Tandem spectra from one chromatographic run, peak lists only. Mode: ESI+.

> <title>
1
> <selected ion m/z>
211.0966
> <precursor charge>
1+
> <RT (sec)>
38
mz & Abund (%) \\
109.065 & 9 \\
123.081 & 14 \\
147.081 & 8 \\
149.060 & 14 \\
151.075 & 27 \\
163.075 & 14 \\
165.091 & 51 \\
175.075 & 32 \\
193.086 & 100 \\
211.096 & 82 \\
END

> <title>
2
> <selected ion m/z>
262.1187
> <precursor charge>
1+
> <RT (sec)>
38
mz & Abund (%) \\
82.066 & 13 \\
94.066 & 16 \\
95.061 & 54 \\
111.056 & 5 \\
174.103 & 57 \\
176.118 & 100 \\
216.113 & 22 \\
220.108 & 27 \\
244.108 & 11 \\
262.119 & 17 \\
END

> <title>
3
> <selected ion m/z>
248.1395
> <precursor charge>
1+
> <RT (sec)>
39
mz & Abund (%) \\
81.045 & 33 \\
94.066 & 26 \\
95.061 & 8 \\
107.061 & 24 \\
125.071 & 7 \\
188.118 & 44 \\
206.129 & 48 \\
206.995 & 9 \\
230.129 & 100 \\
248.139 & 25 \\
END

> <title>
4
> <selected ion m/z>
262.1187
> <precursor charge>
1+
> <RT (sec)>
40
mz & Abund (%) \\
82.066 & 14 \\
94.066 & 16 \\
95.061 & 56 \\
111.056 & 7 \\
174.103 & 64 \\
176.118 & 100 \\
216.113 & 20 \\
220.108 & 31 \\
244.108 & 10 \\
262.119 & 21 \\
END

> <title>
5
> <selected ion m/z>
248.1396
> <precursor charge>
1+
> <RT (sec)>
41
mz & Abund (%) \\
81.045 & 30 \\
94.066 & 24 \\
95.061 & 8 \\
107.061 & 24 \\
161.961 & 6 \\
179.972 & 8 \\
188.118 & 47 \\
206.129 & 47 \\
230.129 & 100 \\
248.140 & 23 \\
END

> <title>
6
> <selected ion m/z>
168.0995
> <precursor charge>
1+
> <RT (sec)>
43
mz & Abund (%) \\
111.044 & 1 \\
116.966 & 2 \\
120.081 & 1 \\
122.060 & 11 \\
126.956 & 2 \\
130.982 & 10 \\
142.982 & 1 \\
144.966 & 1 \\
144.998 & 18 \\
168.100 & 100 \\
END

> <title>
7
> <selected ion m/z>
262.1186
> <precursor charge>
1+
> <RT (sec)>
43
mz & Abund (%) \\
82.066 & 14 \\
94.066 & 13 \\
95.061 & 51 \\
111.056 & 9 \\
174.103 & 55 \\
176.118 & 100 \\
216.113 & 23 \\
220.108 & 25 \\
244.108 & 10 \\
262.119 & 17 \\
END

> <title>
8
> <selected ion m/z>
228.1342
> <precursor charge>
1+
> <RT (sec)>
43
mz & Abund (%) \\
69.071 & 4 \\
85.040 & 16 \\
86.097 & 4 \\
96.081 & 4 \\
113.035 & 6 \\
113.108 & 19 \\
128.071 & 6 \\
141.102 & 35 \\
169.097 & 20 \\
211.108 & 100 \\
END

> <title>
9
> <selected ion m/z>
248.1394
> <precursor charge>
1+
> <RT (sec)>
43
mz & Abund (%) \\
81.045 & 31 \\
94.066 & 25 \\
95.061 & 10 \\
107.061 & 25 \\
179.972 & 9 \\
188.118 & 47 \\
206.129 & 49 \\
206.995 & 12 \\
230.129 & 100 \\
248.140 & 29 \\
END

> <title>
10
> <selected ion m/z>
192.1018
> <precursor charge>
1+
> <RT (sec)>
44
mz & Abund (%) \\
91.055 & 5 \\
103.055 & 4 \\
105.070 & 14 \\
118.065 & 9 \\
119.073 & 12 \\
120.081 & 12 \\
129.070 & 6 \\
131.073 & 3 \\
146.096 & 100 \\
192.102 & 39 \\
END

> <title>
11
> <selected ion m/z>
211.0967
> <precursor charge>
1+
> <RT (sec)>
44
mz & Abund (%) \\
123.081 & 12 \\
141.102 & 25 \\
147.081 & 12 \\
149.060 & 14 \\
151.075 & 31 \\
163.075 & 15 \\
165.091 & 56 \\
175.075 & 30 \\
193.086 & 100 \\
211.096 & 79 \\
END

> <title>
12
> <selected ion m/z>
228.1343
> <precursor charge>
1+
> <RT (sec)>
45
mz & Abund (%) \\
55.935 & 9 \\
85.040 & 17 \\
85.065 & 7 \\
90.948 & 9 \\
96.081 & 7 \\
113.108 & 18 \\
141.102 & 36 \\
151.977 & 7 \\
169.097 & 18 \\
211.108 & 100 \\
END

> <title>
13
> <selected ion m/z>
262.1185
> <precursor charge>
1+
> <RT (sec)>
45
mz & Abund (%) \\
82.066 & 13 \\
94.066 & 16 \\
95.061 & 58 \\
111.056 & 8 \\
174.103 & 59 \\
176.118 & 100 \\
216.113 & 23 \\
220.108 & 29 \\
244.108 & 14 \\
262.119 & 22 \\
END

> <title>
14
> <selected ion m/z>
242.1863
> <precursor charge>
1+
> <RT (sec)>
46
mz & Abund (%) \\
69.071 & 7 \\
84.081 & 23 \\
85.040 & 11 \\
86.097 & 17 \\
112.076 & 10 \\
113.108 & 10 \\
141.102 & 17 \\
197.165 & 13 \\
225.160 & 95 \\
242.186 & 100 \\
END

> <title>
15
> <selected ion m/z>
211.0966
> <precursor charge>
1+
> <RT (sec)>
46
mz & Abund (%) \\
109.065 & 9 \\
123.081 & 10 \\
147.080 & 11 \\
149.060 & 14 \\
151.075 & 28 \\
163.075 & 15 \\
165.091 & 49 \\
175.075 & 34 \\
193.086 & 100 \\
211.096 & 76 \\
END

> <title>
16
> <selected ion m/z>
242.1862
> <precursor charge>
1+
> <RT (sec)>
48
mz & Abund (%) \\
84.081 & 22 \\
85.040 & 9 \\
86.097 & 16 \\
112.076 & 7 \\
113.108 & 11 \\
141.102 & 15 \\
152.144 & 6 \\
197.165 & 11 \\
225.160 & 88 \\
242.186 & 100 \\
END

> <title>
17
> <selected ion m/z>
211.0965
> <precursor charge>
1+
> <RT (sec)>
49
mz & Abund (%) \\
120.081 & 10 \\
123.081 & 12 \\
147.080 & 9 \\
149.060 & 14 \\
151.075 & 26 \\
163.075 & 14 \\
165.091 & 52 \\
175.075 & 30 \\
193.086 & 100 \\
211.096 & 82 \\
END

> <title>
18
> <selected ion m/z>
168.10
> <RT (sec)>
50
mz & Abund (%) \\
53.940 & 10 \\
55.935 & 7 \\
86.974 & 4 \\
116.967 & 10 \\
122.060 & 4 \\
126.956 & 53 \\
130.982 & 22 \\
144.966 & 39 \\
144.998 & 41 \\
168.100 & 100 \\
END

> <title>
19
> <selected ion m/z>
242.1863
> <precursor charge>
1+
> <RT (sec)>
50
mz & Abund (%) \\
84.081 & 22 \\
85.040 & 8 \\
86.097 & 15 \\
112.076 & 8 \\
113.108 & 13 \\
141.102 & 15 \\
152.143 & 6 \\
197.165 & 12 \\
225.160 & 94 \\
242.186 & 100 \\
END

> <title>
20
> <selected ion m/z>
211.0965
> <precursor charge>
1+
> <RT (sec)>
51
mz & Abund (%) \\
91.055 & 9 \\
123.081 & 12 \\
147.080 & 11 \\
149.060 & 13 \\
151.075 & 27 \\
163.075 & 15 \\
165.091 & 53 \\
175.075 & 32 \\
193.086 & 100 \\
211.096 & 92 \\
END

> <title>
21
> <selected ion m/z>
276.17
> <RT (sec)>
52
mz & Abund (%) \\
84.081 & 26 \\
91.055 & 32 \\
112.076 & 7 \\
120.081 & 22 \\
129.102 & 6 \\
175.087 & 11 \\
190.134 & 7 \\
231.149 & 11 \\
259.144 & 77 \\
276.171 & 100 \\
END

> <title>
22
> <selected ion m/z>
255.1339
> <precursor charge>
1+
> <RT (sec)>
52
mz & Abund (%) \\
82.066 & 6 \\
84.081 & 17 \\
94.066 & 11 \\
120.081 & 5 \\
148.112 & 69 \\
158.096 & 11 \\
175.123 & 100 \\
176.107 & 7 \\
219.113 & 7 \\
237.124 & 13 \\
END

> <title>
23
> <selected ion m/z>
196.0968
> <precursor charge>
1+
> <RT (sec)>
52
mz & Abund (%) \\
70.066 & 9 \\
85.029 & 14 \\
123.081 & 7 \\
130.982 & 6 \\
138.055 & 7 \\
139.039 & 6 \\
151.075 & 26 \\
154.086 & 12 \\
179.070 & 94 \\
196.097 & 100 \\
END

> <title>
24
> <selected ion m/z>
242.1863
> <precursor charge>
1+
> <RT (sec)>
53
mz & Abund (%) \\
84.081 & 20 \\
85.040 & 8 \\
86.097 & 14 \\
112.076 & 7 \\
113.108 & 14 \\
129.103 & 6 \\
141.102 & 15 \\
197.165 & 12 \\
225.160 & 86 \\
242.186 & 100 \\
END

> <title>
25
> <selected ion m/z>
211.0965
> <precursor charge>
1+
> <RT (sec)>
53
mz & Abund (%) \\
109.065 & 10 \\
123.081 & 11 \\
147.081 & 11 \\
149.060 & 15 \\
151.075 & 27 \\
163.075 & 16 \\
165.091 & 51 \\
175.075 & 33 \\
193.086 & 100 \\
211.096 & 90 \\
END

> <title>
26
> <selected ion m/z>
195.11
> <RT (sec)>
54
mz & Abund (%) \\
70.066 & 50 \\
89.060 & 1 \\
98.061 & 27 \\
136.048 & 1 \\
139.018 & 2 \\
195.113 & 100 \\
END

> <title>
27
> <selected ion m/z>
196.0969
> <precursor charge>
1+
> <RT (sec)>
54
mz & Abund (%) \\
70.065 & 12 \\
85.028 & 14 \\
95.050 & 6 \\
123.081 & 8 \\
130.982 & 6 \\
138.055 & 7 \\
151.075 & 25 \\
154.086 & 12 \\
179.070 & 87 \\
196.097 & 100 \\
END

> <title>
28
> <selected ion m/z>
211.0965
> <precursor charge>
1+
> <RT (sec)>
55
mz & Abund (%) \\
109.065 & 8 \\
123.081 & 12 \\
147.080 & 10 \\
149.060 & 16 \\
151.075 & 28 \\
163.075 & 16 \\
165.091 & 54 \\
175.075 & 31 \\
193.086 & 100 \\
211.096 & 88 \\
END

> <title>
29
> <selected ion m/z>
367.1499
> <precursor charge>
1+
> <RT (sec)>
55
mz & Abund (%) \\
118.065 & 20 \\
130.065 & 20 \\
144.081 & 24 \\
146.060 & 33 \\
156.081 & 20 \\
188.071 & 37 \\
229.097 & 55 \\
332.113 & 22 \\
349.140 & 100 \\
367.151 & 42 \\
END

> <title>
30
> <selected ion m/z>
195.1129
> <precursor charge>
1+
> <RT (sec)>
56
mz & Abund (%) \\
70.066 & 49 \\
98.061 & 24 \\
136.048 & 1 \\
139.018 & 2 \\
195.113 & 100 \\
END

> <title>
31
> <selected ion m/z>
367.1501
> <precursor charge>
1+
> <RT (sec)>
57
mz & Abund (%) \\
130.066 & 26 \\
144.081 & 30 \\
146.060 & 41 \\
156.081 & 23 \\
188.071 & 40 \\
229.097 & 70 \\
331.130 & 21 \\
332.113 & 24 \\
349.140 & 100 \\
367.147 & 39 \\
END

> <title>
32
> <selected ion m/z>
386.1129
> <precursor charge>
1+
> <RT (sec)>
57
mz & Abund (%) \\
61.011 & 6 \\
97.029 & 12 \\
136.062 & 100 \\
251.058 & 5 \\
386.113 & 33 \\
END

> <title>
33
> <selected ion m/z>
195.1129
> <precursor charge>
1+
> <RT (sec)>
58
mz & Abund (%) \\
70.066 & 48 \\
89.060 & 1 \\
98.061 & 26 \\
136.047 & 3 \\
139.018 & 3 \\
195.113 & 100 \\
END

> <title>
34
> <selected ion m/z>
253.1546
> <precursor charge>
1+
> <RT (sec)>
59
mz & Abund (%) \\
82.066 & 19 \\
84.081 & 94 \\
86.097 & 19 \\
94.066 & 16 \\
148.112 & 42 \\
150.128 & 18 \\
193.134 & 100 \\
194.117 & 10 \\
211.144 & 34 \\
253.155 & 36 \\
END

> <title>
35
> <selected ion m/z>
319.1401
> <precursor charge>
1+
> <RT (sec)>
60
mz & Abund (%) \\
65.975 & 7 \\
94.066 & 31 \\
110.072 & 23 \\
136.076 & 57 \\
156.077 & 10 \\
164.071 & 49 \\
186.103 & 20 \\
231.124 & 36 \\
277.130 & 50 \\
319.140 & 100 \\
END

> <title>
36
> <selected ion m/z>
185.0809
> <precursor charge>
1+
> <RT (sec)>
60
mz & Abund (%) \\
79.055 & 19 \\
83.050 & 9 \\
107.050 & 28 \\
111.081 & 20 \\
116.972 & 16 \\
117.980 & 15 \\
124.052 & 20 \\
139.075 & 100 \\
153.055 & 42 \\
185.081 & 39 \\
END

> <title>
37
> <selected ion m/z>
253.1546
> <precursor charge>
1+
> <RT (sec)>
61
mz & Abund (%) \\
82.066 & 17 \\
84.081 & 91 \\
86.097 & 16 \\
94.066 & 13 \\
148.112 & 35 \\
150.128 & 17 \\
193.134 & 100 \\
194.118 & 12 \\
211.144 & 34 \\
253.155 & 34 \\
END

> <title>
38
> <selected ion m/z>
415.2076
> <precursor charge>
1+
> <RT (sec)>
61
mz & Abund (%) \\
84.081 & 23 \\
94.066 & 35 \\
148.112 & 37 \\
150.128 & 35 \\
301.155 & 30 \\
331.166 & 33 \\
343.165 & 55 \\
361.176 & 67 \\
397.197 & 87 \\
415.208 & 100 \\
END

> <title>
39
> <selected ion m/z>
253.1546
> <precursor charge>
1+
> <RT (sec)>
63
mz & Abund (%) \\
82.066 & 17 \\
84.081 & 86 \\
86.097 & 15 \\
94.066 & 14 \\
148.112 & 34 \\
150.128 & 16 \\
193.134 & 100 \\
194.117 & 11 \\
211.144 & 32 \\
253.155 & 34 \\
END

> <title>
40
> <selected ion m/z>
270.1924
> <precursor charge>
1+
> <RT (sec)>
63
mz & Abund (%) \\
70.066 & 3 \\
71.050 & 3 \\
86.097 & 7 \\
98.061 & 16 \\
138.128 & 5 \\
166.123 & 6 \\
183.149 & 14 \\
211.144 & 38 \\
253.166 & 8 \\
270.192 & 100 \\
END

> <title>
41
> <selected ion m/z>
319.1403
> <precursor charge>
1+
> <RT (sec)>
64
mz & Abund (%) \\
94.066 & 20 \\
110.072 & 18 \\
136.076 & 36 \\
164.071 & 35 \\
174.103 & 66 \\
186.103 & 15 \\
216.113 & 20 \\
231.124 & 26 \\
277.130 & 72 \\
319.140 & 100 \\
END

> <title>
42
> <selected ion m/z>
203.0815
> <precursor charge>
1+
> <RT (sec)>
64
mz & Abund (%) \\
175.050 & 1 \\
187.050 & 11 \\
188.058 & 12 \\
203.081 & 100 \\
END

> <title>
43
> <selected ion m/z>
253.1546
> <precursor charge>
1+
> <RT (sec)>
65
mz & Abund (%) \\
82.066 & 17 \\
84.081 & 99 \\
86.097 & 17 \\
94.066 & 13 \\
148.112 & 35 \\
150.128 & 19 \\
193.134 & 100 \\
194.117 & 14 \\
211.144 & 33 \\
253.154 & 40 \\
END

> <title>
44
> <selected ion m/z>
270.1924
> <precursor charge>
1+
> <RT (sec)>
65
mz & Abund (%) \\
70.066 & 3 \\
86.097 & 5 \\
98.061 & 17 \\
138.128 & 4 \\
141.103 & 3 \\
166.123 & 4 \\
183.149 & 14 \\
211.144 & 34 \\
253.166 & 7 \\
270.192 & 100 \\
END

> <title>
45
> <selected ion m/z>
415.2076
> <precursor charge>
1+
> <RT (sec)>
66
mz & Abund (%) \\
84.081 & 21 \\
94.066 & 29 \\
148.112 & 44 \\
150.128 & 41 \\
301.155 & 35 \\
331.165 & 49 \\
343.165 & 52 \\
361.176 & 65 \\
397.197 & 83 \\
415.208 & 100 \\
END

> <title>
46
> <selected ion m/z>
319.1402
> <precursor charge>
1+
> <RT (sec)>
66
mz & Abund (%) \\
94.066 & 12 \\
136.076 & 19 \\
147.091 & 12 \\
164.071 & 14 \\
174.103 & 100 \\
216.113 & 39 \\
231.124 & 11 \\
244.108 & 24 \\
277.130 & 67 \\
319.140 & 78 \\
END

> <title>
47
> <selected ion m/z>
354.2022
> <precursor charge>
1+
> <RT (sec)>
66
mz & Abund (%) \\
84.081 & 38 \\
120.081 & 31 \\
138.092 & 50 \\
164.071 & 28 \\
180.102 & 14 \\
190.086 & 18 \\
208.097 & 31 \\
312.192 & 15 \\
336.191 & 24 \\
354.202 & 100 \\
END

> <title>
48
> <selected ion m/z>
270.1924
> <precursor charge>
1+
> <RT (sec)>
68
mz & Abund (%) \\
70.066 & 3 \\
86.097 & 4 \\
98.061 & 16 \\
138.128 & 4 \\
141.102 & 3 \\
166.123 & 4 \\
183.149 & 18 \\
211.144 & 39 \\
253.166 & 8 \\
270.193 & 100 \\
END

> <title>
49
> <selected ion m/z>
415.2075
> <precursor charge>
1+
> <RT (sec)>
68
mz & Abund (%) \\
84.082 & 18 \\
94.066 & 30 \\
148.112 & 43 \\
150.128 & 32 \\
301.155 & 27 \\
331.165 & 40 \\
343.165 & 47 \\
361.176 & 59 \\
397.197 & 79 \\
415.207 & 100 \\
END

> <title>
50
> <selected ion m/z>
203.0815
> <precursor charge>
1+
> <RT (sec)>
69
mz & Abund (%) \\
55.935 & 1 \\
66.954 & 1 \\
86.097 & 1 \\
111.081 & 1 \\
175.050 & 1 \\
187.050 & 12 \\
188.058 & 11 \\
203.082 & 100 \\
END

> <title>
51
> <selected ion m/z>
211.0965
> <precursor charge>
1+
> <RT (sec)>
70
mz & Abund (%) \\
123.081 & 13 \\
147.081 & 11 \\
149.060 & 14 \\
151.075 & 30 \\
163.075 & 16 \\
165.091 & 49 \\
175.075 & 34 \\
193.050 & 12 \\
193.086 & 100 \\
211.096 & 88 \\
END

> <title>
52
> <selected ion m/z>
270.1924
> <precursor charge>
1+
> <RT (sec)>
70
mz & Abund (%) \\
70.066 & 4 \\
86.097 & 4 \\
98.061 & 15 \\
138.128 & 3 \\
141.102 & 3 \\
166.123 & 4 \\
183.149 & 16 \\
211.144 & 38 \\
253.166 & 10 \\
270.193 & 100 \\
END

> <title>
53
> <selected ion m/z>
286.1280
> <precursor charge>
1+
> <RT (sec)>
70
mz & Abund (%) \\
82.066 & 29 \\
94.066 & 52 \\
160.076 & 41 \\
190.086 & 51 \\
208.097 & 16 \\
226.107 & 22 \\
232.097 & 34 \\
250.107 & 15 \\
268.118 & 66 \\
286.129 & 100 \\
END

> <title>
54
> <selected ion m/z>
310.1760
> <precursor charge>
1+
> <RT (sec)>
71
mz & Abund (%) \\
84.081 & 41 \\
94.066 & 46 \\
126.092 & 13 \\
136.076 & 51 \\
141.102 & 9 \\
164.071 & 51 \\
205.134 & 7 \\
250.155 & 15 \\
268.166 & 26 \\
310.176 & 100 \\
END

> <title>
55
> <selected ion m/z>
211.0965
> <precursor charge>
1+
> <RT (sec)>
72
mz & Abund (%) \\
91.055 & 8 \\
123.081 & 12 \\
147.081 & 9 \\
149.060 & 15 \\
151.075 & 28 \\
163.075 & 15 \\
165.091 & 51 \\
175.075 & 32 \\
193.086 & 100 \\
211.096 & 87 \\
END

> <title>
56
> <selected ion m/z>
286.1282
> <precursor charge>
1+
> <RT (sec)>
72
mz & Abund (%) \\
82.066 & 33 \\
94.066 & 55 \\
124.076 & 16 \\
160.076 & 37 \\
190.086 & 52 \\
208.097 & 16 \\
226.107 & 20 \\
232.097 & 35 \\
268.118 & 62 \\
286.129 & 100 \\
END

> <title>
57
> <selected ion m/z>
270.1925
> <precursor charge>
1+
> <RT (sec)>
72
mz & Abund (%) \\
70.066 & 5 \\
86.097 & 6 \\
98.061 & 14 \\
138.128 & 4 \\
141.102 & 3 \\
166.123 & 3 \\
183.149 & 17 \\
211.144 & 33 \\
253.166 & 8 \\
270.192 & 100 \\
END

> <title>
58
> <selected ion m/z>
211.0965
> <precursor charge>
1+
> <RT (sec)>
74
mz & Abund (%) \\
123.081 & 15 \\
147.081 & 11 \\
149.060 & 14 \\
151.075 & 28 \\
163.075 & 17 \\
165.091 & 54 \\
175.075 & 33 \\
193.050 & 10 \\
193.086 & 100 \\
211.096 & 86 \\
END

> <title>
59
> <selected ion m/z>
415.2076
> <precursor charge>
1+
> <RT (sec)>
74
mz & Abund (%) \\
84.081 & 19 \\
94.066 & 27 \\
148.112 & 39 \\
150.128 & 30 \\
301.155 & 34 \\
331.166 & 39 \\
343.166 & 61 \\
361.176 & 71 \\
397.197 & 92 \\
415.207 & 100 \\
END

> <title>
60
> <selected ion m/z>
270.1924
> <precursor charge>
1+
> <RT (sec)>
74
mz & Abund (%) \\
70.066 & 9 \\
86.097 & 7 \\
98.061 & 16 \\
138.128 & 4 \\
166.123 & 4 \\
183.149 & 17 \\
211.144 & 38 \\
242.198 & 5 \\
253.166 & 9 \\
270.193 & 100 \\
END

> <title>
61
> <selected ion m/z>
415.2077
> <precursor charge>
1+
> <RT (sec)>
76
mz & Abund (%) \\
84.081 & 23 \\
94.066 & 34 \\
148.112 & 41 \\
150.128 & 32 \\
301.155 & 40 \\
331.165 & 46 \\
343.165 & 55 \\
361.176 & 70 \\
397.197 & 87 \\
415.208 & 100 \\
END

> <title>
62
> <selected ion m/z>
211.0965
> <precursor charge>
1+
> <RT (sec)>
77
mz & Abund (%) \\
123.081 & 14 \\
141.102 & 11 \\
149.060 & 14 \\
151.075 & 26 \\
163.075 & 15 \\
165.091 & 50 \\
175.075 & 34 \\
193.050 & 14 \\
193.086 & 100 \\
211.096 & 82 \\
END

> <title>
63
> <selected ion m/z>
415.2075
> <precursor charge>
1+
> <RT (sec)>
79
mz & Abund (%) \\
84.082 & 20 \\
94.066 & 36 \\
148.112 & 35 \\
150.128 & 26 \\
301.155 & 34 \\
331.165 & 44 \\
343.165 & 55 \\
361.176 & 56 \\
397.197 & 84 \\
415.208 & 100 \\
END

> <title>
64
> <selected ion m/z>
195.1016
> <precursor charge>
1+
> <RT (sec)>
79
mz & Abund (%) \\
107.086 & 15 \\
111.081 & 31 \\
135.081 & 100 \\
137.060 & 30 \\
149.096 & 32 \\
153.091 & 92 \\
159.080 & 13 \\
177.091 & 50 \\
178.086 & 28 \\
195.101 & 47 \\
END

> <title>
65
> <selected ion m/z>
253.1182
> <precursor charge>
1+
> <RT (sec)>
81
mz & Abund (%) \\
82.066 & 51 \\
120.081 & 44 \\
124.076 & 19 \\
130.050 & 18 \\
130.098 & 28 \\
148.076 & 42 \\
165.102 & 74 \\
193.097 & 28 \\
194.081 & 100 \\
211.107 & 46 \\
END

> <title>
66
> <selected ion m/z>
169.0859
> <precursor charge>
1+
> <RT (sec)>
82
mz & Abund (%) \\
67.055 & 8 \\
79.055 & 35 \\
81.071 & 46 \\
87.045 & 13 \\
91.055 & 16 \\
108.057 & 25 \\
109.065 & 45 \\
123.081 & 100 \\
137.060 & 50 \\
169.086 & 39 \\
END

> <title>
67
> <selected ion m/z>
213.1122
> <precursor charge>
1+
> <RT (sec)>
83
mz & Abund (%) \\
70.066 & 15 \\
95.086 & 8 \\
105.070 & 11 \\
109.065 & 64 \\
123.081 & 41 \\
133.065 & 23 \\
135.081 & 11 \\
151.075 & 100 \\
153.091 & 8 \\
195.102 & 21 \\
END

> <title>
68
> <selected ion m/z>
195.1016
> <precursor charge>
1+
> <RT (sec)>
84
mz & Abund (%) \\
95.086 & 16 \\
109.065 & 46 \\
123.081 & 48 \\
133.065 & 14 \\
135.080 & 21 \\
149.096 & 9 \\
151.075 & 100 \\
153.091 & 13 \\
177.091 & 9 \\
195.102 & 12 \\
END

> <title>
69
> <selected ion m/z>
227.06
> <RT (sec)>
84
mz & Abund (%) \\
67.019 & 42 \\
86.097 & 6 \\
199.024 & 100 \\
227.057 & 12 \\
END

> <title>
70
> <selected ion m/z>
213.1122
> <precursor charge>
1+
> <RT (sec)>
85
mz & Abund (%) \\
70.066 & 5 \\
79.055 & 6 \\
95.086 & 8 \\
105.070 & 10 \\
109.065 & 63 \\
123.081 & 42 \\
133.065 & 21 \\
149.096 & 6 \\
151.075 & 100 \\
195.102 & 16 \\
END

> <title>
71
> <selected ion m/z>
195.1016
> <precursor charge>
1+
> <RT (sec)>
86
mz & Abund (%) \\
95.086 & 18 \\
105.070 & 9 \\
109.065 & 44 \\
123.081 & 48 \\
133.065 & 18 \\
135.080 & 14 \\
151.075 & 100 \\
153.091 & 10 \\
177.055 & 39 \\
195.102 & 9 \\
END

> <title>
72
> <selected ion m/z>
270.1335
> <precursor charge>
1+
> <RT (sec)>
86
mz & Abund (%) \\
81.034 & 94 \\
94.066 & 21 \\
136.076 & 62 \\
162.091 & 17 \\
174.091 & 52 \\
204.102 & 100 \\
216.102 & 46 \\
234.113 & 28 \\
252.123 & 20 \\
270.134 & 83 \\
END

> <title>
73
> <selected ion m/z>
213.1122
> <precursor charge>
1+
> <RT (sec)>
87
mz & Abund (%) \\
81.071 & 6 \\
95.086 & 8 \\
105.070 & 9 \\
109.065 & 100 \\
123.081 & 31 \\
127.075 & 7 \\
133.065 & 17 \\
151.075 & 92 \\
169.086 & 11 \\
195.102 & 21 \\
END

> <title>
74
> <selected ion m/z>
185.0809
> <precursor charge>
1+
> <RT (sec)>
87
mz & Abund (%) \\
69.034 & 55 \\
83.013 & 46 \\
111.044 & 35 \\
111.081 & 43 \\
125.024 & 78 \\
125.060 & 100 \\
139.075 & 72 \\
141.055 & 31 \\
167.070 & 83 \\
185.081 & 88 \\
END

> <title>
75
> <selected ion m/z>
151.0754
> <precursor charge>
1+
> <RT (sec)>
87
mz & Abund (%) \\
67.055 & 10 \\
79.055 & 9 \\
81.071 & 15 \\
95.086 & 21 \\
105.070 & 13 \\
109.065 & 100 \\
123.081 & 27 \\
128.019 & 5 \\
133.065 & 16 \\
151.075 & 79 \\
END

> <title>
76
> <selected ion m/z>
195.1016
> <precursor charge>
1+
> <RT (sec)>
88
mz & Abund (%) \\
79.055 & 7 \\
81.071 & 9 \\
95.086 & 21 \\
105.070 & 9 \\
109.065 & 49 \\
123.081 & 46 \\
133.065 & 15 \\
149.096 & 8 \\
151.075 & 100 \\
195.102 & 11 \\
END

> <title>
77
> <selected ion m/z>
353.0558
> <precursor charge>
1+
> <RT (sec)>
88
mz & Abund (%) \\
55.935 & 61 \\
65.895 & 22 \\
166.008 & 11 \\
240.008 & 12 \\
249.992 & 32 \\
254.025 & 14 \\
268.002 & 43 \\
294.019 & 100 \\
307.050 & 59 \\
330.039 & 13 \\
END

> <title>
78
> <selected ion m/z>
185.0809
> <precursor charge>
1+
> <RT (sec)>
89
mz & Abund (%) \\
69.034 & 50 \\
83.013 & 44 \\
111.044 & 36 \\
111.081 & 43 \\
125.024 & 78 \\
125.060 & 100 \\
139.075 & 77 \\
141.055 & 32 \\
167.070 & 86 \\
185.081 & 88 \\
END

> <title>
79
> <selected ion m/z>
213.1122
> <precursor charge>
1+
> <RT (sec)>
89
mz & Abund (%) \\
81.071 & 7 \\
95.086 & 8 \\
105.070 & 8 \\
109.065 & 100 \\
123.081 & 30 \\
133.065 & 17 \\
151.075 & 85 \\
169.086 & 13 \\
195.102 & 23 \\
213.112 & 6 \\
END

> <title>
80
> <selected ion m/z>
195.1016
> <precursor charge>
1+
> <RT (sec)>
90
mz & Abund (%) \\
81.071 & 8 \\
95.086 & 21 \\
105.070 & 8 \\
109.065 & 49 \\
123.081 & 49 \\
133.065 & 14 \\
149.096 & 9 \\
151.075 & 100 \\
177.055 & 9 \\
195.102 & 10 \\
END

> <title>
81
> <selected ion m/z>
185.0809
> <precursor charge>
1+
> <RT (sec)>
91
mz & Abund (%) \\
69.034 & 51 \\
83.013 & 43 \\
111.044 & 33 \\
111.081 & 40 \\
125.024 & 78 \\
125.060 & 100 \\
139.075 & 68 \\
141.055 & 32 \\
167.070 & 79 \\
185.081 & 79 \\
END

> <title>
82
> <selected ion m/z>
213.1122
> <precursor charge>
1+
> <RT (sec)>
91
mz & Abund (%) \\
81.071 & 7 \\
95.086 & 8 \\
105.070 & 9 \\
109.065 & 100 \\
123.081 & 31 \\
127.076 & 8 \\
133.065 & 16 \\
151.075 & 91 \\
169.086 & 12 \\
195.102 & 23 \\
END

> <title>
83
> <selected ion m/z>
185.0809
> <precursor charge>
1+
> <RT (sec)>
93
mz & Abund (%) \\
69.034 & 51 \\
83.013 & 41 \\
111.044 & 38 \\
111.081 & 38 \\
125.024 & 77 \\
125.060 & 100 \\
139.075 & 76 \\
141.055 & 33 \\
167.070 & 86 \\
185.081 & 87 \\
END

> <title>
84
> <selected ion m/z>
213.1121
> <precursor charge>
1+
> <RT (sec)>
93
mz & Abund (%) \\
81.071 & 8 \\
95.086 & 7 \\
105.070 & 10 \\
109.065 & 100 \\
123.081 & 30 \\
127.075 & 7 \\
133.065 & 17 \\
151.075 & 89 \\
169.086 & 11 \\
195.101 & 22 \\
END

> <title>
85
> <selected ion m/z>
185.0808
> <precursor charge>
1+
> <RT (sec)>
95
mz & Abund (%) \\
69.034 & 51 \\
83.013 & 42 \\
111.044 & 37 \\
111.081 & 45 \\
125.024 & 78 \\
125.060 & 100 \\
139.075 & 70 \\
141.055 & 31 \\
167.070 & 82 \\
185.081 & 92 \\
END

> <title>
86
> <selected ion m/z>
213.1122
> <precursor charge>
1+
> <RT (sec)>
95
mz & Abund (%) \\
81.071 & 7 \\
95.086 & 8 \\
105.070 & 8 \\
109.065 & 100 \\
123.081 & 31 \\
133.065 & 17 \\
149.096 & 7 \\
151.075 & 93 \\
169.086 & 10 \\
195.101 & 23 \\
END

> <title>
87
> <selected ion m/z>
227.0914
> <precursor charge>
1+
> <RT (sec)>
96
mz & Abund (%) \\
69.034 & 21 \\
83.013 & 14 \\
86.097 & 19 \\
111.044 & 9 \\
125.023 & 30 \\
141.055 & 22 \\
167.070 & 100 \\
191.070 & 23 \\
209.081 & 41 \\
227.091 & 20 \\
END

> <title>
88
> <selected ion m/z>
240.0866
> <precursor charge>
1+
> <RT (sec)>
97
mz & Abund (%) \\
82.066 & 5 \\
94.066 & 11 \\
110.060 & 11 \\
134.060 & 5 \\
138.055 & 22 \\
152.071 & 24 \\
180.065 & 36 \\
194.081 & 4 \\
198.076 & 100 \\
240.086 & 42 \\
END

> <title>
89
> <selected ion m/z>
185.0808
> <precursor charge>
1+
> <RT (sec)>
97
mz & Abund (%) \\
69.034 & 51 \\
83.013 & 42 \\
111.044 & 33 \\
111.081 & 41 \\
125.023 & 71 \\
125.060 & 100 \\
139.075 & 75 \\
141.055 & 32 \\
167.070 & 78 \\
185.081 & 87 \\
END

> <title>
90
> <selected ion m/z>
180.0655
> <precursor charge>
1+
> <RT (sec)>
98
mz & Abund (%) \\
72.081 & 16 \\
84.081 & 18 \\
94.066 & 100 \\
95.050 & 6 \\
120.081 & 12 \\
121.065 & 28 \\
136.076 & 16 \\
138.055 & 10 \\
162.055 & 10 \\
180.065 & 59 \\
END

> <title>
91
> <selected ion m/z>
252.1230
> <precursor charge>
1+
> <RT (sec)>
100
mz & Abund (%) \\
105.070 & 9 \\
118.065 & 6 \\
119.073 & 11 \\
120.081 & 5 \\
129.070 & 6 \\
135.080 & 4 \\
146.096 & 53 \\
192.102 & 29 \\
206.117 & 100 \\
252.123 & 22 \\
END

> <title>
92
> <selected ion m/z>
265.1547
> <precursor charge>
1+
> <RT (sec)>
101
mz & Abund (%) \\
55.055 & 6 \\
72.081 & 100 \\
120.081 & 14 \\
166.086 & 15 \\
265.154 & 8 \\
END

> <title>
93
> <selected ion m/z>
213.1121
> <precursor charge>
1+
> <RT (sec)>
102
mz & Abund (%) \\
70.066 & 18 \\
88.076 & 12 \\
105.070 & 12 \\
109.065 & 100 \\
123.081 & 34 \\
127.075 & 8 \\
133.065 & 18 \\
151.075 & 97 \\
169.086 & 12 \\
195.102 & 25 \\
END

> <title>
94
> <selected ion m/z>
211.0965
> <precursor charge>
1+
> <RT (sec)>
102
mz & Abund (%) \\
109.065 & 9 \\
123.081 & 11 \\
147.080 & 11 \\
149.060 & 10 \\
151.075 & 47 \\
163.075 & 10 \\
165.091 & 57 \\
175.075 & 20 \\
193.086 & 100 \\
211.096 & 58 \\
END

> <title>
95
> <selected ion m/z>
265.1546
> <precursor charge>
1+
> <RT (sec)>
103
mz & Abund (%) \\
55.055 & 9 \\
72.082 & 100 \\
120.081 & 12 \\
166.086 & 13 \\
191.069 & 4 \\
265.154 & 7 \\
END

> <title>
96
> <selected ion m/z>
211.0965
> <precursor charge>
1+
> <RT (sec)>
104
mz & Abund (%) \\
105.070 & 8 \\
109.065 & 8 \\
123.081 & 9 \\
147.080 & 9 \\
151.075 & 50 \\
163.075 & 8 \\
165.091 & 57 \\
175.075 & 17 \\
193.086 & 100 \\
211.096 & 53 \\
END

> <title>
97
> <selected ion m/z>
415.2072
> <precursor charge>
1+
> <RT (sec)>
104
mz & Abund (%) \\
70.066 & 12 \\
84.081 & 10 \\
116.071 & 11 \\
148.112 & 100 \\
190.123 & 23 \\
257.165 & 12 \\
331.165 & 27 \\
343.165 & 18 \\
361.176 & 44 \\
397.197 & 45 \\
END

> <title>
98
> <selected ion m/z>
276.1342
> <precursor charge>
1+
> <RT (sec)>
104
mz & Abund (%) \\
81.045 & 6 \\
111.056 & 5 \\
147.092 & 10 \\
157.076 & 6 \\
159.079 & 4 \\
174.103 & 84 \\
216.113 & 25 \\
234.124 & 100 \\
244.108 & 11 \\
276.134 & 41 \\
END

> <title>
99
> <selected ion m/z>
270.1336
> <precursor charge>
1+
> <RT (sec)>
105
mz & Abund (%) \\
70.066 & 10 \\
81.034 & 100 \\
94.066 & 16 \\
136.076 & 56 \\
162.091 & 15 \\
174.091 & 21 \\
204.102 & 92 \\
210.113 & 10 \\
252.123 & 29 \\
270.133 & 35 \\
END

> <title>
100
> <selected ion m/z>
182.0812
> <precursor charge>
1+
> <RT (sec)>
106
mz & Abund (%) \\
94.066 & 41 \\
108.081 & 16 \\
136.076 & 6 \\
140.070 & 100 \\
154.086 & 8 \\
182.081 & 43 \\
END

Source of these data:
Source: Nigrospora oryzae
Instrument: Q Exactive Plus
Preparation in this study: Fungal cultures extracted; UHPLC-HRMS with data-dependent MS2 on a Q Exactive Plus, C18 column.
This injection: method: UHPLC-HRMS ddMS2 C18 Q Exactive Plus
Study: environmental fungi dataset 01
Repository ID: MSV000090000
